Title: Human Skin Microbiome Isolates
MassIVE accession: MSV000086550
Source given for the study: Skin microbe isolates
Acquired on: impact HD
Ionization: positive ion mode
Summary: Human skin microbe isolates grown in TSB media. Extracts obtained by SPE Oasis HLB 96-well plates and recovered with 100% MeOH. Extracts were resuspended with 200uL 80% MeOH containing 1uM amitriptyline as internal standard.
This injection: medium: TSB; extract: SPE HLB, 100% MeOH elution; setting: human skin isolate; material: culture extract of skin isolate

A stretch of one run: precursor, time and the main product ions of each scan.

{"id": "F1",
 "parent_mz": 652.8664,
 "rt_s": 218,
 "peak_mz": [70.0291,86.0629,101.0399,116.0416,120.0522,169.1105,197.1084,217.1150,226.1012,227.0851,242.1330,245.1028,268.1872,292.1166,296.1832,310.1284,311.1305,342.1714,343.1747,358.2032,381.2047,382.2091,409.2009,410.2043,427.2652,455.2604,456.2631,472.2885,480.2773,486.2668,508.2731,509.2757,555.3294,583.3226,584.3252,607.3447],
 "intensity": [14,10,9,43,15,60,20,10,20,24,11,22,9,17,15,41,8,49,11,10,59,14,100,28,19,45,14,13,24,11,78,24,13,78,28,22]}

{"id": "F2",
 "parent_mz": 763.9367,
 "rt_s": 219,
 "peak_mz": [70.0293,86.0632,120.0523,126.0271,169.1098,183.1277,184.1310,188.0829,189.0656,195.0922,197.1084,211.1247,212.1285,229.1371,263.1239,264.1276,308.1857,360.1826,361.1861,362.1898,382.1660,459.2531,527.7968,658.8671,659.3634,707.3915,707.8928,708.3937,708.8973,751.4440,763.9360],
 "intensity": [6,5,3,5,2,19,3,2,9,4,3,16,3,2,30,4,5,100,21,4,4,3,2,3,4,36,36,22,6,2,15]}

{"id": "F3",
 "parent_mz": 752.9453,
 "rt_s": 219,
 "peak_mz": [70.0291,126.0270,183.1280,195.0918,197.1084,211.1252,263.1240,264.1266,308.1843,360.1824,361.1855,362.1875,409.2377,459.2533,638.3514,751.4368],
 "intensity": [3,2,3,3,2,3,36,6,3,100,24,4,2,3,4,5]}

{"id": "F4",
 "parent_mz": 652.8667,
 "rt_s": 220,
 "peak_mz": [70.0297,86.0635,116.0414,120.0519,169.1104,195.0919,197.1087,217.1152,226.1003,227.0852,242.1327,245.1002,292.1181,296.1824,310.1274,311.1301,342.1708,343.1740,358.2043,381.2039,382.2081,395.2603,409.2011,410.2049,427.2642,455.2592,456.2629,472.2880,480.2771,486.2663,508.2722,509.2759,555.3268,583.3223,584.3256,607.3437],
 "intensity": [14,14,39,21,61,12,26,14,27,29,12,27,18,14,43,9,50,14,9,53,13,8,100,26,20,52,12,18,22,12,66,25,14,81,26,15]}

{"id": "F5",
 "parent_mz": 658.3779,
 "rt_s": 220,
 "peak_mz": [70.0291,84.0105,86.0634,101.0406,120.0522,126.0266,129.0750,148.0354,169.1105,183.1282,189.0647,195.0932,197.1081,211.1250,217.1159,245.0976,246.1005,258.1435,308.1842,314.1716,342.1716,343.1744,358.2081,360.1820,367.2062,427.2649,455.2611,456.2621,472.2876,486.2670,555.3272,583.3215,584.3282,620.3398,638.3498,650.3865],
 "intensity": [14,5,10,5,15,5,9,5,9,9,5,5,5,14,8,100,16,7,8,5,23,6,6,6,5,10,19,6,9,10,7,32,15,5,11,6]}

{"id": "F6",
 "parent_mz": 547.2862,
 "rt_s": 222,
 "peak_mz": [70.0293,84.0108,86.0628,120.0520,127.0598,132.0748,167.0587,169.1109,183.1282,195.0563,197.1083,213.0688,226.1370,241.0653,263.1232,344.1777,352.1632,424.2061,424.8773,467.2589,478.2292,499.2427,507.2618,515.7729,537.2740],
 "intensity": [80,25,54,46,19,50,30,100,29,27,31,31,29,23,30,22,24,68,31,19,31,26,20,25,19]}

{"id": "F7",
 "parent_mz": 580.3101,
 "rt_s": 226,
 "peak_mz": [70.0290,84.0107,86.0633,118.0578,167.0587,169.1109,195.0558,197.1086,213.0684,231.1525,241.0644,263.1234,338.1237,424.2063,424.8749,500.2837],
 "intensity": [52,15,72,32,26,100,20,30,18,48,20,31,17,31,15,27]}

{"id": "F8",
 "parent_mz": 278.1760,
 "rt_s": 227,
 "peak_mz": [84.0471,91.0216,92.0253,103.0232,105.0392,106.0421,115.0251,117.0410,118.0443,128.0346,129.0422,141.0441,153.0454,155.0607,156.0643,165.0464,178.0555,179.0628,180.0669,190.0564,191.0644,192.0702,193.0797,203.0655,204.0726,205.0809,206.0850,207.0964,216.0740,217.0822,218.0903,219.0934,231.0990,233.1146,234.1178,278.1756],
 "intensity": [6,45,4,5,52,4,14,63,5,4,23,9,5,35,4,3,29,36,4,7,100,25,15,34,32,56,9,5,4,12,67,11,5,69,9,30]}

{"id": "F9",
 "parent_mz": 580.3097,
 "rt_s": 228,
 "peak_mz": [70.0289,84.0102,86.0631,110.0412,118.0572,120.0524,129.0738,155.0576,167.0598,169.1106,170.1149,195.0557,197.1083,226.1368,229.1360,231.1523,239.1227,241.0650,263.1233,264.1276,338.1243,424.2073,499.2420,500.2812],
 "intensity": [65,19,58,28,22,19,21,18,23,100,15,24,32,23,34,42,15,14,84,19,17,32,15,15]}

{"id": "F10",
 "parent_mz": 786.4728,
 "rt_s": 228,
 "peak_mz": [70.0291,86.0627,120.0534,169.1096,171.0541,183.1276,185.1422,189.0658,209.0730,211.1249,212.1264,231.1533,232.1573,280.1519,308.1474,324.2157,360.1838,393.2423,394.2446,421.2370,441.3003,442.3021,461.2643,478.2609,479.2657,552.3187,552.8222,566.3162,566.8188,567.3196,614.8417,615.3428,671.3896,671.8851,740.8844,754.8856],
 "intensity": [17,56,10,9,9,55,9,18,12,54,11,100,13,20,13,22,10,41,11,30,52,18,9,34,10,18,14,27,21,10,24,12,17,13,11,17]}

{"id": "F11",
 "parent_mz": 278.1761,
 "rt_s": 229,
 "peak_mz": [84.0474,91.0216,103.0233,105.0393,106.0430,115.0250,117.0409,118.0439,128.0345,129.0423,141.0434,153.0452,154.0515,155.0610,156.0643,178.0555,179.0628,180.0665,190.0556,191.0646,192.0702,193.0792,202.0570,203.0656,204.0729,205.0810,206.0853,207.0966,216.0741,217.0824,218.0901,219.0935,231.0989,233.1147,234.1177,278.1759],
 "intensity": [4,45,4,51,5,15,60,5,4,23,9,5,4,39,4,31,35,5,6,100,26,16,3,33,35,56,6,4,4,13,64,10,4,64,9,29]}

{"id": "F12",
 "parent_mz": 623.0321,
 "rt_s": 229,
 "peak_mz": [86.0636,110.0417,125.9637,189.0657,287.9348,289.9290,290.9145,297.0885,329.9464,331.9432,351.9502,373.9546,393.9630,395.9585,410.1783,413.9698,415.9657,455.9820,457.9784,475.9892,477.9844,540.0035,541.0059,558.0141,623.0311],
 "intensity": [4,4,4,5,5,7,4,14,4,12,9,4,23,5,6,14,13,18,7,23,39,100,9,32,86]}

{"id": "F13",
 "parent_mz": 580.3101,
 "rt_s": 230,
 "peak_mz": [70.0292,84.0106,86.0273,86.0632,110.0417,118.0559,120.0518,127.0569,129.0751,136.0490,155.0584,166.0617,167.0614,169.1102,170.1126,171.0520,183.1278,195.0552,197.1088,209.0706,217.1157,226.1379,229.1375,231.1543,239.1201,263.1231,264.1274,266.1447,326.1587,338.1236,395.1921,526.2405,565.7974],
 "intensity": [67,14,13,59,39,19,19,13,28,18,17,22,13,88,14,16,13,13,25,15,13,23,38,27,18,100,18,22,21,22,13,18,13]}

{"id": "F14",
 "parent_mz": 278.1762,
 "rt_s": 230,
 "peak_mz": [84.0468,91.0218,92.0253,103.0236,105.0393,106.0428,115.0251,117.0410,118.0442,128.0344,129.0425,141.0440,153.0452,155.0610,156.0636,165.0460,178.0552,179.0633,180.0666,190.0564,191.0641,192.0703,193.0797,202.0577,203.0659,204.0729,205.0808,206.0842,207.0960,217.0825,218.0903,219.0950,231.1001,233.1149,234.1184,278.1753],
 "intensity": [7,48,5,6,56,4,16,59,6,3,25,12,5,40,5,3,29,39,5,7,100,25,14,3,33,36,57,7,3,14,68,11,5,63,10,28]}

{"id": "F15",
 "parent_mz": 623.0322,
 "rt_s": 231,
 "peak_mz": [189.0653,269.9228,289.9304,290.9141,297.0883,331.9425,333.9384,351.9495,353.9463,393.9624,413.9706,415.9669,455.9828,457.9765,475.9891,477.9840,540.0033,541.0052,558.0144,623.0312],
 "intensity": [5,5,6,4,6,11,4,10,5,23,13,12,19,6,21,37,100,9,32,84]}

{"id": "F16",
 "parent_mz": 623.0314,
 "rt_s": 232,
 "peak_mz": [125.9636,189.0658,269.9225,287.9334,289.9298,290.9146,291.9250,311.9366,329.9479,331.9422,333.9387,351.9499,353.9458,373.9565,393.9632,395.9581,413.9695,415.9661,455.9811,457.9771,475.9890,477.9850,478.9814,540.0035,541.0052,558.0145,623.0322],
 "intensity": [4,4,6,5,7,6,5,4,4,12,4,10,4,4,23,4,14,13,20,7,22,38,4,100,10,31,79]}

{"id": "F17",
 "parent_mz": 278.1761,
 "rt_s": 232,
 "peak_mz": [79.0191,84.0475,91.0216,98.9452,103.0237,105.0395,106.0408,115.0244,117.0408,118.0435,128.0343,129.0424,130.9758,141.0426,153.0464,154.0534,155.0610,165.0461,178.0553,179.0632,190.0560,191.0643,192.0701,193.0804,203.0661,204.0728,205.0810,206.0851,207.0939,217.0843,218.0905,219.0943,231.1013,233.1151,234.1178,278.1747],
 "intensity": [4,5,41,3,6,52,4,17,57,6,5,20,3,7,6,3,37,6,28,33,6,100,22,12,20,36,58,7,3,8,65,11,5,65,12,32]}

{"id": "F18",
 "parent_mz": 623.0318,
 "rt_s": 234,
 "peak_mz": [125.9637,269.9225,287.9334,289.9295,290.9132,291.9242,311.9357,329.9460,331.9430,333.9384,349.9550,351.9506,353.9444,373.9551,393.9630,395.9597,413.9702,415.9658,455.9819,457.9774,475.9887,477.9842,478.9824,540.0035,541.0070,558.0142,623.0316],
 "intensity": [4,6,5,8,5,4,4,5,13,4,4,10,4,5,24,4,16,12,20,6,24,40,4,100,9,34,81]}

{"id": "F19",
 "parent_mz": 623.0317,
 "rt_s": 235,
 "peak_mz": [125.9634,269.9219,287.9334,289.9301,290.9137,291.9248,311.9354,329.9461,331.9429,333.9380,349.9545,351.9509,352.9346,353.9460,373.9550,391.9663,393.9626,395.9583,413.9699,415.9657,455.9820,457.9775,475.9884,477.9840,478.9834,540.0033,541.0059,558.0147,623.0311],
 "intensity": [4,5,5,8,6,5,5,5,15,4,5,12,4,5,4,4,26,5,17,15,23,7,25,41,4,100,10,33,81]}

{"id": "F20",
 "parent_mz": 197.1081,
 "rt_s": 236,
 "peak_mz": [70.0288,72.0456,92.9870,98.0287,98.9423,100.0438,111.9993,116.9584,124.0844,132.9306,137.0452,141.1116,150.9445,153.0409,154.0490,155.0542,167.0933,169.1101,180.0793,195.0892,197.1067],
 "intensity": [34,13,4,41,7,11,6,11,33,11,5,11,9,7,100,6,4,23,7,9,30]}

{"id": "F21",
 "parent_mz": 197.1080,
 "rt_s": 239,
 "peak_mz": [70.0291,72.0457,92.9892,98.0296,98.9440,106.9813,110.0339,111.9979,116.9605,124.0854,126.0030,132.9326,136.0744,137.0436,141.1120,150.9439,153.0405,154.0492,155.0538,165.0541,169.1109,180.0789,195.0917,197.1068],
 "intensity": [39,33,5,46,9,5,5,15,5,28,6,7,5,5,10,11,18,100,5,6,27,9,6,34]}

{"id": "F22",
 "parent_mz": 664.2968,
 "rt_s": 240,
 "peak_mz": [86.0630,104.0224,120.0524,129.0752,130.9760,134.0172,143.0920,150.9826,158.0697,159.0519,160.0193,168.9930,171.0541,183.1260,186.0696,201.0482,203.0461,205.0619,214.0983,219.0621,219.1289,226.1064,227.0862,229.0467,235.0909,247.0566,263.1216,344.0807,362.0932,509.1703,558.2617,580.7146,581.2151,658.2925,658.6257,664.2957],
 "intensity": [34,37,100,29,14,20,15,23,15,35,30,15,17,15,15,15,42,33,21,30,27,15,13,52,17,38,14,66,41,15,15,20,20,21,31,32]}

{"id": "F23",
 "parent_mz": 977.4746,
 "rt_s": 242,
 "peak_mz": [86.0627,120.0526,129.0754,159.0517,160.0185,189.0668,205.0633,247.0589,292.0988,299.1584,344.0824,361.1772,362.0931,363.0965,370.2328,401.1917,462.2110,481.1710,509.1673,510.1670,511.1672,533.2514,608.2365,609.2395,661.3510,662.3535,722.2792,760.4202,793.3214,794.3209,795.3298,831.4608,832.4609,906.4068,907.4100,960.4990],
 "intensity": [12,33,8,26,8,9,12,8,22,11,45,9,62,8,17,10,10,24,100,27,10,18,73,24,69,20,17,18,84,28,10,27,8,31,15,13]}

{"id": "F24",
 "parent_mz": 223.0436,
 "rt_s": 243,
 "peak_mz": [98.9463,130.9761,132.9868,136.9819,148.9854,150.9993,169.0136,170.9918,178.9430,188.9997,190.9791,191.9808,192.9770,196.9532,207.0122,208.0109,208.9930,209.9933,210.9893],
 "intensity": [4,9,6,4,7,8,7,4,3,4,49,9,8,4,64,6,100,8,5]}

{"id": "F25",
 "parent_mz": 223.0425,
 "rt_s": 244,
 "peak_mz": [73.0111,98.9442,124.9916,130.9759,132.9886,136.9846,148.9863,149.0352,150.9978,169.0132,178.9427,190.9803,192.9794,196.9531,207.0128,208.0152,208.9926,209.9923,210.9905],
 "intensity": [6,8,5,8,8,4,8,5,6,9,5,63,5,14,73,7,100,14,17]}

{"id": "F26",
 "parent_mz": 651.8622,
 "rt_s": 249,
 "peak_mz": [86.0632,104.0220,105.0230,129.0752,130.0584,147.0876,157.1083,217.1174,228.1159,229.1022,260.1808,263.0731,273.0567,291.0698,292.0733,293.0674,300.1425,313.2120,341.2086,376.1617,404.1592,405.1606,406.1609,414.1885,430.2955,431.2950,456.2434,475.2001,487.3207,488.3239,527.2786,590.2349,600.4082,601.4110,612.3678,640.3619],
 "intensity": [65,67,7,9,9,22,10,12,20,8,35,32,9,100,16,12,52,16,21,29,63,14,12,8,21,7,14,29,62,16,18,15,45,22,8,12]}

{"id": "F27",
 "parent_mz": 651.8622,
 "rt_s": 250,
 "peak_mz": [70.0286,86.0633,104.0221,120.0529,129.0744,147.0872,150.9830,201.1043,228.1151,229.1027,260.1822,263.0741,291.0698,292.0723,293.0688,300.1415,313.2121,341.2049,376.1620,404.1588,405.1619,406.1573,413.2340,430.2997,456.2388,475.2003,487.3195,488.3210,527.2801,569.3304,590.2320,591.2318,600.4073,601.4102,612.3777,643.3655],
 "intensity": [9,54,64,8,12,23,11,10,22,9,24,20,100,15,9,30,12,16,23,68,19,7,7,19,12,13,58,14,13,11,11,10,39,12,7,9]}

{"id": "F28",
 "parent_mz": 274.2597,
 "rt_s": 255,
 "peak_mz": [88.0432,102.0628,106.0548,116.9577,130.9758,148.9852,178.0524,191.0665,218.0873,230.2281,233.1177,235.1510,256.2472,274.2603],
 "intensity": [13,5,17,5,16,7,5,9,11,14,6,6,10,100]}

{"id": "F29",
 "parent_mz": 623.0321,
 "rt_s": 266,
 "peak_mz": [125.9638,269.9225,274.9176,287.9347,289.9294,290.9133,291.9259,329.9472,331.9435,333.9380,349.9551,351.9501,352.9350,353.9459,373.9557,391.9667,393.9625,395.9581,413.9697,415.9656,455.9817,457.9786,475.9893,477.9846,478.9803,540.0029,541.0050,558.0142,623.0308],
 "intensity": [4,6,4,4,8,5,4,4,14,5,5,9,4,5,5,3,27,5,17,14,21,6,24,39,4,100,9,32,80]}

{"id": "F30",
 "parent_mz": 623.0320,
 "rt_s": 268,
 "peak_mz": [125.9639,245.9203,269.9221,274.9175,287.9349,289.9298,290.9158,291.9264,311.9368,329.9474,331.9427,333.9384,351.9506,352.9357,353.9449,373.9565,391.9656,393.9631,395.9578,413.9708,415.9662,455.9822,457.9773,475.9891,477.9846,478.9810,540.0035,541.0066,558.0143,623.0313],
 "intensity": [5,4,5,4,4,8,5,4,4,5,15,5,9,4,5,5,4,26,5,17,16,22,8,24,39,4,100,9,35,79]}

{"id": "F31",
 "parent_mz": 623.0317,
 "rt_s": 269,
 "peak_mz": [125.9646,269.9223,287.9351,289.9297,290.9135,291.9258,311.9361,329.9478,331.9431,333.9388,351.9503,352.9357,353.9459,373.9566,391.9673,393.9629,395.9579,413.9694,415.9655,455.9823,457.9785,475.9885,477.9850,478.9819,540.0034,541.0060,558.0148,623.0311],
 "intensity": [4,5,4,7,5,4,5,4,12,4,10,4,5,5,4,25,4,16,15,21,8,23,38,4,100,10,33,79]}

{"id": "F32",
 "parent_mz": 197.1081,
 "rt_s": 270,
 "peak_mz": [70.0296,72.0454,92.0280,98.0290,98.9448,100.0448,116.9578,124.0835,126.0156,141.1122,153.0381,154.0488,169.1108,180.0775,195.0947,197.1070],
 "intensity": [46,21,6,51,11,12,6,57,5,6,11,100,38,8,6,35]}

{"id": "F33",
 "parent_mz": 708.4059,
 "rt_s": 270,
 "peak_mz": [86.0629,104.0219,129.0754,228.1173,242.1696,243.1560,260.1813,261.1836,263.0729,291.0692,292.0724,293.0645,300.1432,313.2103,341.2061,373.2722,376.1631,404.1588,405.1606,406.1572,413.2322,414.1917,456.2413,475.1992,476.2048,527.2774,543.3813,569.3271,582.3932,590.2286,591.2338,600.4078,601.4099,640.3666,703.3141,704.3253],
 "intensity": [53,57,47,26,26,7,74,9,16,100,15,11,37,16,28,22,29,95,23,10,8,8,11,31,10,16,11,11,8,29,12,30,11,13,20,7]}

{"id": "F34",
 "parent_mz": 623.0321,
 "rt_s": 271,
 "peak_mz": [125.9636,269.9221,274.9171,287.9337,289.9305,290.9147,291.9250,309.9391,311.9360,329.9490,331.9431,333.9391,351.9498,353.9454,373.9557,393.9632,395.9580,413.9703,415.9649,455.9828,457.9779,475.9895,477.9848,478.9839,540.0038,541.0059,558.0146,623.0316],
 "intensity": [4,4,3,5,7,5,5,3,3,4,13,4,10,5,4,24,5,16,14,20,7,25,38,4,100,9,34,75]}

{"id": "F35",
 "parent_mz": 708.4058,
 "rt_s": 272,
 "peak_mz": [86.0630,104.0224,129.0746,201.1031,228.1165,231.0614,242.1711,243.1711,260.1810,261.1843,263.0730,291.0706,292.0695,300.1420,301.1461,313.2098,341.2082,373.2724,376.1653,404.1595,405.1611,406.1572,413.2354,437.1893,438.1891,456.2368,475.1997,527.2716,543.3858,590.2310,591.2356,600.4050,601.4203,640.3695,703.3170,704.3211],
 "intensity": [57,60,63,11,26,11,20,8,57,9,17,100,18,35,8,15,34,18,20,86,23,12,8,35,16,15,26,9,10,21,15,31,14,10,18,11]}

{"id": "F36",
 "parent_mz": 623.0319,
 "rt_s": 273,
 "peak_mz": [269.9221,287.9345,289.9292,290.9132,291.9247,309.9384,331.9430,333.9398,351.9499,353.9466,373.9563,393.9628,413.9691,415.9653,455.9823,457.9786,475.9886,477.9848,540.0032,541.0063,558.0147,623.0314],
 "intensity": [5,4,7,4,4,4,11,4,8,4,4,24,13,13,21,6,21,38,100,9,31,83]}

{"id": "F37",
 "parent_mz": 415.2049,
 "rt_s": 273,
 "peak_mz": [91.0224,107.0543,108.0584,117.0420,119.0570,120.0592,130.9745,133.0380,135.0534],
 "intensity": [3,7,3,3,100,11,3,3,17]}

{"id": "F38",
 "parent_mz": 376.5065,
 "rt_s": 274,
 "peak_mz": [154.9920,179.0310,211.0593,212.0631,302.1200,319.1245,320.1281,343.1615,344.1658,358.1866,359.1895,360.1845],
 "intensity": [6,3,25,3,5,13,2,34,6,100,19,6]}

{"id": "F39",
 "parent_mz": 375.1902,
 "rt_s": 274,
 "peak_mz": [154.9918,179.0303,194.0551,195.0630,211.0590,212.0636,287.0966,302.1206,303.1248,315.1295,319.1241,320.1292,343.1624,344.1658,345.1623,358.1866,359.1901,360.1870,375.1896],
 "intensity": [5,9,2,5,20,3,4,7,2,3,11,3,69,19,4,100,27,6,96]}

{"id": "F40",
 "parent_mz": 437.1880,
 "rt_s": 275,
 "peak_mz": [70.0291,108.0577,110.0395,119.0586,129.0734,148.9862,166.9989,183.1285,303.1089,304.1102,358.1896,359.1870,375.1883,397.1738,398.1778,399.1792,412.1719,415.1876,416.1903,421.1777,437.1867],
 "intensity": [1,1,1,1,1,1,1,1,3,2,1,1,3,21,6,1,1,5,1,1,100]}
